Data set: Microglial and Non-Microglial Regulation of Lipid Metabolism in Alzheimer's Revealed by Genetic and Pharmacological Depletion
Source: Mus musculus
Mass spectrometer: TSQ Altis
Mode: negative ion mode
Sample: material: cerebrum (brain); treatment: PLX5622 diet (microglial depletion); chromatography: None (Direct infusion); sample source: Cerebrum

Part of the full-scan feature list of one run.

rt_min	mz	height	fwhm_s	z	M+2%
0.15	639.0	2.9e4	17	-	-
0.16	998.5	5.4e4	26	-	-
0.16	929.1	5.1e4	9	-	-
0.16	926.4	5.0e4	14	-	-
0.16	983.0	4.8e4	6	-	-
0.16	989.1	4.6e4	6	-	-
0.16	649.1	4.5e4	14	-	-
0.16	976.8	4.1e4	9	-	-
0.16	936.0	4.0e4	4	1	-
0.16	973.3	3.8e4	7	-	-
0.16	948.0	3.7e4	8	-	-
0.16	675.1	3.2e4	12	-	-
0.17	850.0	5.5e4	10	-	-
0.17	918.4	5.5e4	2	-	-
0.17	906.4	4.4e4	21	-	-
0.17	950.6	4.1e4	8	-	-
0.17	626.3	3.3e4	7	-	-
0.17	658.1	3.3e4	8	-	-
0.17	617.9	2.8e4	13	-	-
0.19	894.7	8.7e4	4	-	-
0.19	741.5	7.9e4	6	-	-
0.19	970.6	7.6e4	6	-	-
0.19	846.3	6.7e4	7	-	-
0.19	874.5	6.2e4	10	-	-
0.19	777.0	5.5e4	5	-	-
0.19	756.5	5.4e4	4	-	-
0.19	815.1	5.4e4	11	-	-
0.19	865.3	5.3e4	8	-	-
0.19	851.3	5.1e4	7	-	-
0.19	735.3	5.0e4	18	-	-
0.19	957.1	4.5e4	10	-	-
0.19	810.2	4.4e4	9	-	-
0.19	974.3	4.3e4	10	-	-
0.19	982.5	4.2e4	17	-	-
0.19	734.3	4.1e4	13	-	-
0.19	602.6	3.2e4	9	-	-
0.19	683.8	3.0e4	10	-	-
0.19	670.9	3.0e4	11	-	-
0.20	748.0	6.0e4	6	-	-
0.20	889.5	5.0e4	6	-	-
0.20	799.8	4.2e4	15	-	-
0.20	952.7	3.5e4	8	-	-
0.20	653.6	3.2e4	6	-	-
0.20	668.1	2.6e4	13	-	-
0.20	656.1	2.6e4	6	-	-
0.20	682.8	2.6e4	6	-	-
0.20	651.6	2.1e4	5	-	-
0.21	862.6	8.5e4	16	-	-
0.21	750.3	8.3e4	2	1	-
0.21	749.4	7.7e4	6	-	-
0.21	757.4	5.7e4	6	-	-
0.21	728.9	5.5e4	7	-	-
0.21	775.2	5.1e4	8	-	-
0.21	761.1	4.5e4	10	-	-
0.21	996.1	2.9e4	10	-	-
0.21	917.1	2.9e4	11	-	-
0.23	866.6	2.0e5	3	-	-
0.23	823.5	4.6e4	8	-	-
0.23	718.4	4.5e4	6	-	-
0.23	965.9	4.3e4	9	-	-
0.23	984.0	3.8e4	5	1	-
0.23	698.5	3.4e4	11	-	-
0.23	994.8	3.2e4	9	-	-
0.23	675.6	2.9e4	10	-	-
0.24	830.3	1.1e5	5	-	-
0.24	828.5	9.9e4	6	1	-
0.24	805.5	7.1e4	5	-	-
0.24	996.8	5.5e4	10	-	-
0.24	701.4	4.4e4	16	-	-
0.24	794.0	4.3e4	5	-	-
0.24	680.1	4.3e4	9	-	-
0.24	940.3	3.5e4	12	-	-
0.24	919.1	3.0e4	6	-	-
0.24	628.1	3.0e4	5	-	-
0.24	634.3	2.9e4	16	-	-
0.24	950.2	2.9e4	10	-	-
0.24	660.8	2.6e4	6	-	-
0.25	924.7	1.2e5	5	-	-
0.25	923.7	6.7e4	12	-	-
0.25	920.8	6.0e4	4	-	-
0.25	930.4	4.8e4	14	-	-
0.25	681.3	4.6e4	10	-	-
0.25	878.8	4.0e4	7	-	-
0.25	873.7	3.7e4	10	-	-
0.25	965.0	3.3e4	24	-	-
0.25	716.9	3.0e4	10	-	-
0.25	743.9	2.8e4	7	-	-
0.25	646.2	2.5e4	8	-	-
0.27	693.5	7.5e4	6	1	-
0.27	807.9	4.5e4	10	-	-
0.27	695.1	4.5e4	10	-	-
0.27	704.3	3.8e4	9	-	-
0.27	976.4	3.7e4	19	-	-
0.27	936.4	3.7e4	6	-	-
0.27	822.2	3.6e4	6	-	-
0.27	758.1	3.0e4	4	-	-
0.27	670.5	1.9e4	10	-	-
0.28	890.8	1.5e5	6	-	-
0.28	860.5	9.1e4	6	1	-
0.28	961.6	4.8e4	3	-	-
0.28	828.0	4.1e4	10	-	-
0.28	603.1	3.5e4	14	-	-
0.28	725.1	3.0e4	6	-	-
0.29	837.1	6.1e4	6	-	-
0.29	726.2	5.3e4	10	-	-
0.29	764.1	4.9e4	12	-	-
0.29	890.2	4.7e4	12	-	-
0.29	812.3	4.3e4	5	-	-
0.29	685.9	4.0e4	5	-	-
0.29	615.2	4.0e4	13	-	-
0.29	611.3	3.7e4	14	-	-
0.29	650.5	1.8e4	4	-	-
0.31	981.8	6.3e4	5	-	-
0.31	980.4	5.2e4	5	-	-
0.31	839.1	4.6e4	6	-	-
0.31	904.4	4.4e4	17	-	-
0.31	713.2	4.1e4	14	-	-
0.31	947.7	4.0e4	5	-	-
0.31	943.1	3.9e4	5	-	-
0.31	608.8	3.9e4	4	-	-
0.31	824.3	3.9e4	11	-	-
0.31	892.4	3.8e4	10	-	-
0.31	898.5	3.7e4	3	-	-
0.31	935.6	3.1e4	6	-	-
0.31	731.9	2.2e4	8	-	-
0.31	629.8	1.7e4	6	-	-
0.32	777.6	1.0e5	4	-	-
0.32	765.6	8.6e4	7	-	-
0.32	781.5	6.7e4	3	-	-
0.32	786.8	6.2e4	7	-	-
0.32	702.1	5.3e4	12	-	-
0.32	870.3	4.4e4	4	1	-
0.32	798.2	4.4e4	10	-	-
0.32	807.4	4.2e4	14	-	-
0.32	818.1	3.4e4	13	-	-
0.32	754.0	3.2e4	7	-	-
0.32	682.3	2.9e4	6	-	-
0.32	624.3	2.4e4	11	-	-
0.32	621.3	2.4e4	4	-	-
0.32	733.8	1.8e4	4	-	-
0.33	843.0	5.7e4	10	-	-
0.33	720.8	4.5e4	9	-	-
0.33	937.5	4.2e4	11	1	-
0.33	992.7	4.0e4	5	-	-
0.33	933.7	2.9e4	7	-	-
0.33	616.2	1.8e4	6	-	-
0.35	652.3	8.4e4	4	-	-
0.35	653.4	6.6e4	6	-	-
0.35	651.3	6.2e4	3	-	-
0.35	649.2	5.7e4	3	1	-
0.35	810.2	5.6e4	8	-	-
0.35	858.0	4.6e4	5	-	-
0.35	881.0	4.2e4	9	-	-
0.35	712.0	3.7e4	16	-	-
0.35	738.1	3.4e4	9	-	-
0.36	821.4	5.6e4	13	-	-
0.36	847.9	5.3e4	10	-	-
0.36	950.5	5.0e4	11	-	-
0.36	846.8	4.5e4	5	-	-
0.36	972.3	4.5e4	4	-	-
0.36	936.4	4.4e4	13	-	-
0.36	905.4	4.0e4	5	-	-
0.36	958.1	3.9e4	7	-	-
0.36	774.0	3.8e4	6	-	-
0.36	727.6	3.6e4	8	-	-
0.36	918.7	3.1e4	8	-	-
0.36	732.8	2.8e4	6	-	-
0.36	636.1	2.1e4	6	-	-
0.38	868.6	1.8e5	3	1	-
0.38	867.6	9.0e4	6	-	-
0.38	946.4	5.3e4	5	-	-
0.38	955.4	4.9e4	6	-	-
0.38	950.9	4.6e4	14	-	-
0.38	723.2	4.5e4	18	-	-
0.38	927.7	4.4e4	11	-	-
0.38	959.8	4.4e4	8	-	-
0.38	601.5	3.9e4	12	-	-
0.38	637.7	1.2e4	13	-	-
0.39	888.1	7.5e4	9	-	-
0.39	994.5	6.8e4	5	1	-
0.39	961.1	4.7e4	10	-	-
0.39	981.3	4.7e4	15	-	-
0.39	932.2	4.6e4	12	-	-
0.39	813.7	4.6e4	15	-	-
0.39	877.1	4.5e4	14	-	-
0.39	970.4	4.5e4	9	-	-
0.39	901.3	4.2e4	15	-	-
0.39	722.7	4.0e4	10	-	-
0.39	965.4	4.0e4	18	-	-
0.39	755.1	3.2e4	10	-	-
0.39	879.9	3.2e4	5	-	-
0.39	641.4	2.8e4	9	-	-
0.40	602.4	6.2e4	11	-	-
0.40	602.1	5.1e4	6	-	-
0.40	773.1	5.0e4	11	-	-
0.40	912.4	4.7e4	7	-	-
0.40	969.5	4.1e4	5	-	-
0.40	714.1	2.9e4	4	-	-
0.40	683.2	2.9e4	8	1	-
0.42	797.4	5.3e4	11	-	-
